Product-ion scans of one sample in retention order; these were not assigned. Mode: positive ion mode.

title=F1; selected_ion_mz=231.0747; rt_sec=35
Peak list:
84.083;75%
85.026;69%
96.044;50%
97.069;94%
116.992;47%
123.035;69%
162.970;89%
164.052;100%
179.018;69%
203.023;69%
205.064;86%
212.086;58%
214.073;58%
216.155;97%

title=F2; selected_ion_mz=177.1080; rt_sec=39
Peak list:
84.957;6%
97.067;35%
105.070;4%
113.061;7%
117.055;6%
123.081;12%
126.045;8%
133.018;8%
141.058;12%
141.090;100%
142.092;12%
154.031;6%
159.099;17%
169.021;8%

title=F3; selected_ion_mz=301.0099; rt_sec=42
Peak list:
123.044;13%
123.115;11%
168.058;14%
180.055;9%
185.081;34%
186.095;38%
187.075;9%
204.036;18%
206.069;9%
221.018;10%
221.059;100%
222.065;34%
223.059;21%
301.009;21%

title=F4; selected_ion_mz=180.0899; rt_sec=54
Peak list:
116.005;12%
118.045;23%
125.096;31%
127.049;22%
144.080;8%
145.015;8%
152.075;21%
152.954;12%
161.045;12%
162.080;26%
170.078;9%
171.084;100%
172.086;10%
180.089;48%

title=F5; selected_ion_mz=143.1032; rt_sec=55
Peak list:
83.048;3%
83.086;6%
84.091;1%
85.065;17%
89.066;1%
92.064;1%
97.102;7%
98.068;1%
107.086;18%
118.046;2%
120.041;1%
125.096;65%
126.098;3%
143.107;100%

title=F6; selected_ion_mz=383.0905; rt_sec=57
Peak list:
183.099;19%
185.044;10%
218.076;7%
223.108;10%
225.082;8%
225.111;51%
226.113;8%
227.123;8%
232.103;6%
253.054;6%
273.088;7%
331.001;6%
381.212;7%
383.095;100%

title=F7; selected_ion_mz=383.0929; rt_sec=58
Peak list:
120.079;18%
129.104;19%
181.083;49%
183.103;27%
210.114;20%
214.043;18%
217.077;22%
222.089;17%
225.109;100%
226.068;18%
305.113;18%
313.044;29%
346.952;22%
347.153;21%

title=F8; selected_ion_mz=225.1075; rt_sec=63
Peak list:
85.064;4%
97.026;5%
99.043;3%
127.112;9%
130.991;4%
147.042;4%
149.057;4%
151.038;4%
169.119;6%
181.062;5%
185.984;6%
207.135;4%
214.018;4%
225.110;100%

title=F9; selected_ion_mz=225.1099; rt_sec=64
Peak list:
94.040;7%
101.096;7%
125.020;7%
134.943;7%
141.120;6%
151.073;13%
156.040;10%
167.099;9%
186.954;7%
187.078;9%
205.042;19%
206.083;10%
207.102;12%
225.108;100%

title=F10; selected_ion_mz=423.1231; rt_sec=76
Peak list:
123.047;14%
139.039;20%
147.047;13%
165.056;21%
166.062;8%
181.083;13%
207.064;9%
209.088;9%
223.092;78%
224.089;11%
225.111;40%
251.074;8%
291.088;100%
292.092;11%

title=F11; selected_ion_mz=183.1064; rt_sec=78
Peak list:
81.071;14%
95.087;21%
99.046;77%
123.076;46%
124.086;30%
125.059;100%
133.025;14%
136.086;14%
137.096;41%
140.985;15%
155.068;24%
155.105;28%
165.048;18%
165.090;97%

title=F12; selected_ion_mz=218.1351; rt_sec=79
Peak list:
99.042;12%
124.039;8%
125.003;7%
144.082;7%
150.002;9%
154.093;8%
175.060;7%
182.075;8%
183.101;100%
184.104;16%
188.095;7%
201.045;9%
201.110;15%
207.043;7%

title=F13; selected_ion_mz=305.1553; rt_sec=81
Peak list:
116.996;8%
139.037;12%
179.074;8%
180.056;9%
198.048;8%
207.103;7%
215.059;9%
243.076;7%
269.141;7%
271.162;11%
286.070;10%
290.098;8%
299.016;8%
305.154;100%

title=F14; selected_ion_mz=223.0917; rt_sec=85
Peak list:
162.066;2%
165.131;3%
205.096;2%
206.084;2%
223.092;100%

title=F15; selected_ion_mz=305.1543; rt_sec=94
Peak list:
118.050;2%
122.033;3%
137.056;11%
139.040;2%
148.073;2%
184.105;2%
204.058;2%
205.041;2%
226.067;2%
247.086;3%
253.142;2%
259.051;2%
269.152;2%
305.157;100%

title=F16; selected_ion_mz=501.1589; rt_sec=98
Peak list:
137.053;26%
153.126;8%
160.994;8%
173.008;8%
177.021;8%
199.026;9%
199.064;7%
210.026;7%
231.045;7%
275.075;7%
283.156;11%
300.157;7%
371.134;12%
501.164;100%

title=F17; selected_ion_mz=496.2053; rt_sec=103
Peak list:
125.061;8%
137.059;7%
153.056;9%
154.059;5%
170.055;9%
185.081;100%
186.085;16%
251.123;6%
281.104;5%
282.143;6%
285.166;5%
295.116;5%
347.135;10%
367.211;5%

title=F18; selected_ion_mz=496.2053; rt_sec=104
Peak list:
105.025;9%
125.060;11%
150.075;8%
154.065;12%
170.060;9%
185.081;100%
220.050;8%
225.069;8%
229.227;9%
281.093;10%
285.166;8%
295.114;16%
332.017;10%
347.126;21%

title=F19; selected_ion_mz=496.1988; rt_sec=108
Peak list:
125.061;6%
145.030;9%
147.046;5%
153.055;20%
170.057;7%
185.082;100%
186.086;9%
281.100;6%
283.152;10%
285.024;10%
299.110;7%
301.085;5%
316.034;6%
347.129;11%

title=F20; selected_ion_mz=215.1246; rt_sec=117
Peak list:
101.051;8%
133.098;8%
139.074;7%
141.044;9%
163.079;8%
164.080;9%
170.057;8%
174.993;8%
178.036;7%
196.109;14%
203.876;9%
205.042;8%
212.051;7%
215.126;100%

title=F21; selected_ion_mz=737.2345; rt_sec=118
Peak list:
154.065;6%
168.087;6%
185.082;27%
268.069;7%
351.097;7%
385.078;5%
403.088;6%
498.150;100%
499.148;20%
499.650;9%
500.148;8%
501.160;10%
517.122;10%
535.142;8%

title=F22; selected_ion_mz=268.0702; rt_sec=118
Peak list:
158.998;76%
169.103;71%
179.001;67%
187.111;71%
188.068;71%
195.016;64%
195.120;88%
209.113;71%
232.060;86%
242.908;64%
251.093;100%
253.033;67%
259.067;88%
268.073;71%

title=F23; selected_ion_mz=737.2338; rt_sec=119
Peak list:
170.055;5%
185.084;21%
260.149;4%
268.071;8%
351.098;10%
365.056;6%
403.091;5%
498.149;100%
498.650;92%
499.153;15%
500.154;7%
501.161;7%
517.127;17%
518.131;6%

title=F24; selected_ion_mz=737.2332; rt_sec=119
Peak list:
185.082;25%
186.083;7%
201.006;4%
259.067;5%
268.071;5%
285.086;4%
298.037;3%
343.064;4%
351.103;7%
498.148;100%
498.651;43%
499.153;10%
517.123;12%
518.125;4%

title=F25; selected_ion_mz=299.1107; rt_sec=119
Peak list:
169.051;10%
178.063;8%
181.028;9%
185.082;11%
194.050;15%
197.080;22%
236.066;9%
251.089;26%
253.102;8%
259.067;14%
263.103;8%
268.070;100%
277.075;14%
297.128;14%

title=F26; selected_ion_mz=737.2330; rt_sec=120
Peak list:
170.056;5%
185.079;20%
211.055;4%
223.060;3%
268.072;4%
351.105;5%
403.090;3%
427.094;3%
498.150;100%
498.651;48%
499.151;14%
501.159;10%
517.143;4%
535.137;5%

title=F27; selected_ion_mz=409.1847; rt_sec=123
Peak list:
89.058;4%
179.059;4%
189.036;4%
233.069;5%
259.127;4%
261.065;7%
301.063;4%
317.099;6%
344.767;5%
365.149;8%
365.196;5%
366.169;5%
407.189;4%
409.185;100%

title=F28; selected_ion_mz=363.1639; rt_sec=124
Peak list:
119.051;4%
133.090;4%
155.071;5%
185.082;7%
194.085;4%
196.135;4%
209.120;4%
220.122;4%
243.056;4%
249.100;4%
296.147;4%
305.157;6%
361.145;6%
363.162;100%

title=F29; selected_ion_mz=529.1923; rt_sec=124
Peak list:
164.110;5%
203.142;7%
205.045;7%
234.084;5%
241.135;5%
245.082;5%
251.119;7%
271.034;6%
279.068;6%
309.125;5%
317.085;9%
334.152;7%
469.137;8%
529.189;100%

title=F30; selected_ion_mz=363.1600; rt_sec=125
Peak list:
155.028;3%
157.051;4%
174.085;3%
193.086;2%
195.112;3%
212.074;3%
245.088;3%
250.014;3%
275.127;2%
305.156;13%
316.051;3%
346.103;2%
353.174;3%
363.163;100%

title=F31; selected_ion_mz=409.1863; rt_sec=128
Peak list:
125.061;4%
155.047;3%
203.023;3%
209.076;4%
214.224;3%
225.114;5%
237.099;3%
294.092;3%
299.090;3%
368.236;8%
391.192;13%
392.181;4%
407.194;7%
409.184;100%

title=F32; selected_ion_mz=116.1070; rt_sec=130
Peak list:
88.077;18%
116.107;100%

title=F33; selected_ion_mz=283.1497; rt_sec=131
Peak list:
150.068;4%
151.077;4%
155.107;3%
197.126;3%
223.096;4%
225.083;3%
234.144;4%
248.137;5%
249.141;5%
265.102;3%
265.143;13%
281.103;3%
281.139;12%
283.152;100%

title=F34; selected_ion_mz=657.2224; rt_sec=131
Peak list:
116.025;9%
156.013;48%
177.975;11%
224.131;13%
271.028;100%
272.033;47%
273.027;12%
273.114;12%
324.120;9%
385.181;11%
403.744;9%
406.168;11%
623.277;9%
639.086;11%

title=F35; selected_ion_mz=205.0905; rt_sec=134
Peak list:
81.025;5%
123.079;8%
139.054;4%
150.018;4%
151.072;4%
152.067;5%
156.075;4%
158.077;4%
161.067;15%
163.026;4%
183.079;9%
192.043;3%
194.081;4%
205.090;100%

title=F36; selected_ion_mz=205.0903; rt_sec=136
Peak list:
95.088;4%
97.065;5%
107.083;3%
109.068;5%
123.075;3%
137.098;4%
146.995;4%
149.094;3%
161.065;11%
163.023;6%
181.044;7%
183.076;17%
189.042;8%
205.091;100%

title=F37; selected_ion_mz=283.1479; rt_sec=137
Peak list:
83.043;2%
99.044;2%
105.069;2%
121.047;2%
167.092;2%
168.081;2%
195.099;2%
249.109;2%
265.109;2%
265.142;19%
266.151;2%
271.101;2%
281.137;18%
283.149;100%

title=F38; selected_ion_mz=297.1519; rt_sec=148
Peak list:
100.051;16%
107.045;27%
120.091;16%
131.047;20%
133.066;43%
171.079;18%
199.076;33%
205.091;18%
207.097;16%
211.068;24%
237.090;28%
267.088;25%
279.139;100%
295.152;53%

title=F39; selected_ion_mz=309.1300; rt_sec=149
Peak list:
108.033;9%
117.068;9%
137.095;14%
145.100;10%
147.060;9%
149.018;11%
219.088;9%
220.086;10%
223.089;15%
234.084;15%
299.140;11%
307.001;10%
307.150;25%
309.133;100%

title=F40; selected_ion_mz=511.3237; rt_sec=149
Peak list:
156.012;3%
163.075;3%
167.069;2%
181.049;8%
249.142;3%
253.139;5%
257.134;2%
265.139;15%
267.156;100%
268.162;15%
285.025;2%
339.058;2%
478.945;3%
509.222;3%

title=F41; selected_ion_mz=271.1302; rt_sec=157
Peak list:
97.064;49%
99.083;60%
123.045;48%
145.019;51%
154.056;60%
161.062;98%
163.029;73%
183.078;100%
194.090;67%
196.108;48%
210.046;46%
218.096;59%
235.139;71%
251.077;89%

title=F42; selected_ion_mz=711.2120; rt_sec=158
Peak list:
181.050;6%
256.135;5%
331.161;8%
365.159;6%
367.148;5%
369.222;7%
381.203;7%
383.203;7%
425.174;9%
549.161;42%
550.169;16%
709.213;6%
709.269;8%
711.217;100%

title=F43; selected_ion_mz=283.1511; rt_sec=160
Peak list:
121.103;9%
123.042;85%
141.053;10%
147.080;9%
156.013;10%
179.102;7%
181.084;8%
193.079;8%
207.103;9%
225.110;13%
265.144;10%
267.166;7%
281.145;8%
283.149;100%

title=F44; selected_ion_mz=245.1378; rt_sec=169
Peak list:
79.056;5%
83.049;9%
83.086;11%
97.101;23%
125.093;13%
135.080;4%
153.099;5%
171.100;17%
177.012;5%
183.095;5%
189.111;26%
226.153;5%
227.129;24%
245.136;100%

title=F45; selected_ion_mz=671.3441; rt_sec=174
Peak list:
181.049;3%
305.124;4%
367.208;4%
368.212;3%
369.228;5%
383.200;4%
385.213;4%
481.172;4%
483.163;4%
487.231;4%
534.208;3%
613.339;14%
615.354;4%
671.347;100%

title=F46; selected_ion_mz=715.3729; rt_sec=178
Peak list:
153.062;4%
182.050;5%
249.084;5%
297.113;5%
356.116;4%
356.167;5%
370.192;6%
395.202;6%
411.211;4%
489.115;5%
657.356;13%
658.370;7%
712.410;4%
715.371;100%

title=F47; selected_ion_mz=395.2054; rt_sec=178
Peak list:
112.048;5%
153.093;8%
158.097;5%
167.070;35%
200.086;5%
233.112;5%
277.099;6%
299.019;5%
346.096;5%
357.142;8%
358.164;5%
379.174;5%
393.196;22%
395.201;100%

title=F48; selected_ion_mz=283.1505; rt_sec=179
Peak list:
144.066;5%
154.044;7%
175.147;5%
176.057;6%
181.050;6%
187.151;5%
188.084;6%
193.128;11%
198.051;6%
257.059;6%
276.200;7%
281.138;9%
281.169;5%
283.152;100%

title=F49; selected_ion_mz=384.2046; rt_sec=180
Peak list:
89.061;8%
133.081;3%
139.061;3%
144.078;9%
149.101;3%
151.031;3%
166.092;8%
183.147;3%
235.098;3%
242.111;3%
367.212;4%
381.699;5%
382.194;6%
384.203;100%

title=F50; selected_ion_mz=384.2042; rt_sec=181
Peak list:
89.061;10%
98.980;4%
123.041;5%
133.078;8%
193.124;6%
196.063;5%
211.108;5%
229.155;5%
278.145;7%
378.146;5%
381.701;9%
382.193;9%
382.227;8%
384.203;100%

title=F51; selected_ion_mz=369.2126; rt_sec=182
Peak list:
89.061;13%
95.054;7%
101.059;11%
103.044;9%
111.081;11%
133.065;7%
163.075;10%
204.959;7%
223.137;8%
253.138;7%
348.066;7%
349.231;7%
351.216;10%
367.209;100%

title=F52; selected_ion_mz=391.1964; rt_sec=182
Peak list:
124.076;8%
151.037;10%
167.065;13%
181.053;8%
183.142;10%
209.054;11%
210.093;10%
234.194;8%
249.108;10%
301.184;9%
380.183;10%
388.851;11%
389.230;14%
391.192;100%

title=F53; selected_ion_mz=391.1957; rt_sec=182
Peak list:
89.061;20%
133.085;23%
142.101;19%
151.040;14%
177.113;18%
181.050;15%
233.097;14%
237.028;17%
262.158;16%
339.164;13%
359.086;16%
380.214;14%
389.189;31%
391.197;100%

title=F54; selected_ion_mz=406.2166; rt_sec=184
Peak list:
89.059;4%
107.050;3%
133.083;3%
144.072;6%
149.097;3%
166.092;3%
188.103;5%
224.134;3%
239.950;3%
324.102;3%
376.148;3%
390.254;3%
401.449;3%
406.218;100%

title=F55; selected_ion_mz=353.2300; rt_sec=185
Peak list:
85.028;4%
166.115;5%
173.094;4%
197.007;4%
212.120;5%
237.111;4%
258.088;4%
266.117;4%
289.180;4%
316.207;5%
335.228;8%
351.181;38%
351.207;29%
353.229;100%

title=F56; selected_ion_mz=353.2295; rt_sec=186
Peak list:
123.077;3%
155.110;3%
156.007;3%
215.140;3%
237.110;6%
257.153;5%
286.074;3%
297.179;4%
317.127;3%
335.210;8%
337.210;3%
351.177;34%
351.213;22%
353.230;100%

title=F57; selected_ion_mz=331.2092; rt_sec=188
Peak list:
95.051;1%
155.107;1%
175.141;1%
181.047;2%
192.100;1%
220.078;1%
243.032;1%
248.743;1%
251.122;1%
279.194;2%
297.201;1%
313.174;1%
329.191;12%
331.208;100%

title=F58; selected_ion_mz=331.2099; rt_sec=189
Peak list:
135.118;1%
151.041;1%
193.124;1%
209.118;1%
217.163;1%
225.161;1%
261.192;1%
273.169;1%
279.188;1%
282.172;1%
285.092;1%
297.194;1%
329.194;11%
331.208;100%

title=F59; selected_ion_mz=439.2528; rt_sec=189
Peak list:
89.061;74%
124.080;12%
133.085;100%
144.073;49%
166.090;42%
177.113;37%
188.102;50%
210.117;37%
211.126;12%
221.139;31%
232.130;12%
283.180;14%
437.247;56%
439.258;25%

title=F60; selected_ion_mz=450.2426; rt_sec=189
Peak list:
89.061;7%
133.085;5%
144.078;3%
188.102;3%
210.118;8%
219.075;3%
232.131;4%
251.162;3%
277.100;3%
283.179;3%
447.234;10%
447.736;6%
448.243;6%
450.244;100%

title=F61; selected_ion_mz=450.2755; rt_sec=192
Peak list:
80.055;12%
89.060;98%
102.067;33%
115.076;14%
124.082;31%
133.086;100%
155.100;37%
161.096;12%
164.100;18%
168.108;18%
177.112;83%
199.125;36%
243.149;20%
448.152;11%

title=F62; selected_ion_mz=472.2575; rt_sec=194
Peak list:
89.058;15%
133.085;28%
177.111;9%
178.113;15%
188.100;14%
366.133;9%
461.266;14%
461.766;12%
469.256;26%
469.750;9%
470.214;10%
470.253;18%
470.291;13%
472.258;100%

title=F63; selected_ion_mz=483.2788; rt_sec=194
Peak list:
89.060;100%
102.067;21%
133.086;47%
144.075;22%
166.089;48%
175.099;18%
177.109;67%
188.101;29%
188.123;22%
199.120;23%
210.116;29%
221.132;20%
243.163;20%
407.213;31%

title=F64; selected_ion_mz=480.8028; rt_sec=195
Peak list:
89.059;33%
102.069;10%
133.084;57%
155.097;21%
166.090;15%
168.109;9%
177.113;40%
221.138;30%
232.134;12%
243.152;11%
265.169;10%
472.297;13%
478.259;15%
479.245;100%

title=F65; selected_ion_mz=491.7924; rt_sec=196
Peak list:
89.061;63%
124.080;54%
131.072;31%
133.085;100%
135.085;31%
155.094;51%
166.089;40%
177.109;80%
188.108;86%
195.094;44%
254.142;68%
265.165;43%
483.281;34%
489.251;31%

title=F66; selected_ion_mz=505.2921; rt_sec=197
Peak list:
89.060;100%
123.119;12%
133.086;38%
177.113;56%
181.045;17%
188.103;60%
210.112;18%
211.120;13%
212.166;12%
232.129;21%
244.135;12%
265.170;12%
267.160;12%
502.259;13%

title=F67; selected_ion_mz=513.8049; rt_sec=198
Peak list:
89.060;100%
133.089;52%
166.093;84%
188.104;61%
210.115;60%
232.124;31%
254.144;29%
276.159;43%
505.288;68%
505.789;54%
506.290;31%
511.193;37%
511.266;28%
512.302;34%

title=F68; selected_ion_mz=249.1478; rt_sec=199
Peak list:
112.083;11%
119.088;9%
121.062;8%
131.000;9%
136.120;9%
139.105;7%
147.118;12%
158.060;8%
163.119;8%
187.079;7%
201.033;7%
201.095;7%
227.091;10%
249.146;100%

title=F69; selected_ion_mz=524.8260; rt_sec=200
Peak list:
89.059;38%
133.087;37%
144.078;27%
166.091;21%
177.111;36%
181.044;14%
188.104;30%
199.126;18%
219.119;12%
221.139;33%
232.128;23%
262.142;13%
494.292;21%
523.275;100%

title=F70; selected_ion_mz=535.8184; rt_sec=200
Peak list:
89.061;81%
133.086;100%
144.078;63%
177.107;39%
188.104;45%
210.116;54%
232.129;60%
243.153;36%
254.137;64%
276.155;33%
298.172;31%
525.327;37%
527.303;62%
527.790;33%

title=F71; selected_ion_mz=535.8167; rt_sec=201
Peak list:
89.059;68%
133.086;61%
177.116;40%
192.078;39%
210.124;54%
221.136;39%
232.133;44%
254.143;39%
307.190;66%
483.285;48%
527.298;82%
527.807;100%
528.312;56%
533.267;88%

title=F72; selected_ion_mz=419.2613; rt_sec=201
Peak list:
101.058;3%
145.103;5%
181.045;4%
193.083;5%
241.085;7%
243.096;4%
260.074;4%
361.122;3%
363.235;4%
369.070;4%
383.203;4%
401.155;3%
417.220;6%
419.261;100%

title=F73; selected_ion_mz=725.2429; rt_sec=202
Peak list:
151.046;6%
181.053;20%
184.072;6%
217.145;7%
229.071;7%
281.098;8%
307.169;5%
315.098;5%
365.198;9%
387.260;6%
665.004;5%
722.745;8%
723.237;10%
725.238;100%

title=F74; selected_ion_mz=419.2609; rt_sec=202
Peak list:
87.047;7%
101.059;5%
125.096;7%
133.084;6%
145.112;5%
225.105;9%
279.122;5%
333.162;7%
334.123;5%
374.101;5%
383.207;6%
385.221;6%
417.193;8%
419.260;100%

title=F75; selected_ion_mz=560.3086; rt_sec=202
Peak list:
89.061;7%
109.100;3%
133.083;7%
177.110;3%
181.049;5%
188.111;3%
254.142;3%
549.317;6%
549.825;4%
550.320;3%
557.303;16%
557.812;9%
558.309;5%
560.310;100%

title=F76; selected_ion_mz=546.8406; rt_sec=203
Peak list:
89.061;78%
99.045;12%
133.085;53%
166.090;32%
177.092;12%
177.112;72%
178.114;11%
188.102;16%
210.116;14%
221.139;23%
245.122;11%
507.304;12%
538.338;11%
545.284;100%

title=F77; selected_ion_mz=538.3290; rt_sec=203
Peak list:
87.045;12%
89.060;100%
90.063;17%
124.080;15%
133.085;71%
155.100;20%
177.112;56%
199.122;22%
201.094;12%
221.136;22%
361.135;11%
535.211;13%
535.287;19%
536.289;20%

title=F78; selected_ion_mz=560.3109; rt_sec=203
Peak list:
89.058;10%
133.087;9%
144.072;6%
177.114;9%
181.052;7%
188.108;6%
210.118;9%
221.137;7%
232.128;6%
276.160;6%
549.318;6%
557.303;12%
557.803;13%
560.309;100%

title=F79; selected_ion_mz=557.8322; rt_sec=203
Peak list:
80.056;43%
89.060;83%
133.085;100%
144.074;53%
188.105;52%
199.122;52%
217.101;51%
221.137;67%
276.160;91%
305.169;51%
549.315;89%
555.273;56%
555.351;55%
557.826;72%

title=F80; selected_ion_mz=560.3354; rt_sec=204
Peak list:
87.043;15%
89.061;84%
133.086;100%
146.093;13%
155.100;27%
177.113;34%
199.124;25%
219.116;16%
221.136;28%
243.148;17%
349.192;12%
384.173;12%
557.803;14%
558.314;17%

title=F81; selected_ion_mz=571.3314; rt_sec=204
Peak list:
89.061;57%
133.084;55%
166.090;18%
177.109;47%
184.074;100%
188.102;25%
221.136;20%
230.152;17%
232.149;17%
254.141;22%
298.169;21%
568.288;19%
569.317;32%
571.334;34%

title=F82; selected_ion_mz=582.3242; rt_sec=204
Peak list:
133.084;13%
177.114;6%
184.077;8%
210.109;4%
268.081;6%
276.155;8%
357.127;5%
571.332;7%
571.837;6%
579.313;15%
579.839;6%
580.334;12%
580.813;4%
582.325;100%

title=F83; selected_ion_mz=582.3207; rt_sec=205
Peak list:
89.062;4%
133.086;13%
163.083;4%
188.101;7%
209.078;6%
232.128;4%
309.175;4%
427.240;4%
579.320;11%
579.342;12%
579.823;7%
579.844;7%
580.350;6%
582.323;100%

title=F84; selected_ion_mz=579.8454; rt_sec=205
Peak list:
89.060;72%
133.086;100%
134.084;35%
166.091;42%
175.070;30%
175.095;36%
177.115;32%
184.071;56%
307.092;30%
337.100;30%
349.190;32%
571.329;60%
571.830;52%
579.837;72%

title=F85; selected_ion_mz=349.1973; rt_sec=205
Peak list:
138.047;3%
155.985;2%
167.064;3%
181.108;2%
183.104;3%
189.126;3%
193.160;3%
205.996;3%
233.110;2%
249.100;2%
301.102;3%
333.174;4%
347.152;3%
349.200;100%

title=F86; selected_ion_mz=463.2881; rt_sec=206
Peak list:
123.077;8%
125.091;7%
153.056;6%
153.089;5%
155.113;6%
187.112;8%
225.104;11%
251.124;7%
261.130;5%
347.184;6%
387.092;6%
409.254;6%
461.215;9%
463.290;100%

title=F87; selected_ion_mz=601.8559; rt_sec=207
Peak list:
87.045;22%
89.061;70%
133.084;77%
167.076;21%
181.051;21%
209.081;28%
251.100;20%
593.344;26%
593.855;92%
594.353;23%
599.368;39%
600.183;22%
600.306;60%
601.858;100%

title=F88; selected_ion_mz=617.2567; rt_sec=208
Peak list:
245.936;18%
246.923;8%
247.934;14%
269.934;11%
287.944;8%
289.942;16%
331.953;10%
393.966;15%
455.989;9%
475.988;13%
477.998;12%
540.006;22%
558.015;12%
617.260;100%

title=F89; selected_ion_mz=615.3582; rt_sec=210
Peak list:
89.060;89%
133.086;100%
166.088;62%
181.054;46%
221.143;45%
232.128;86%
244.926;50%
245.936;45%
246.918;45%
287.110;45%
611.815;48%
613.244;68%
613.363;56%
615.360;59%

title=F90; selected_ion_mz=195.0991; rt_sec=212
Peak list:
121.067;9%
133.049;7%
134.070;6%
135.045;9%
142.056;11%
150.087;7%
159.081;8%
161.035;7%
163.037;11%
179.107;8%
183.055;13%
195.096;100%

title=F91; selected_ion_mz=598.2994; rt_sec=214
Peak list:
125.000;8%
181.045;7%
184.046;8%
184.072;100%
185.075;13%
299.112;9%
299.152;4%
323.184;4%
454.221;3%
509.263;4%
578.321;4%
595.352;22%
596.345;6%
598.297;54%
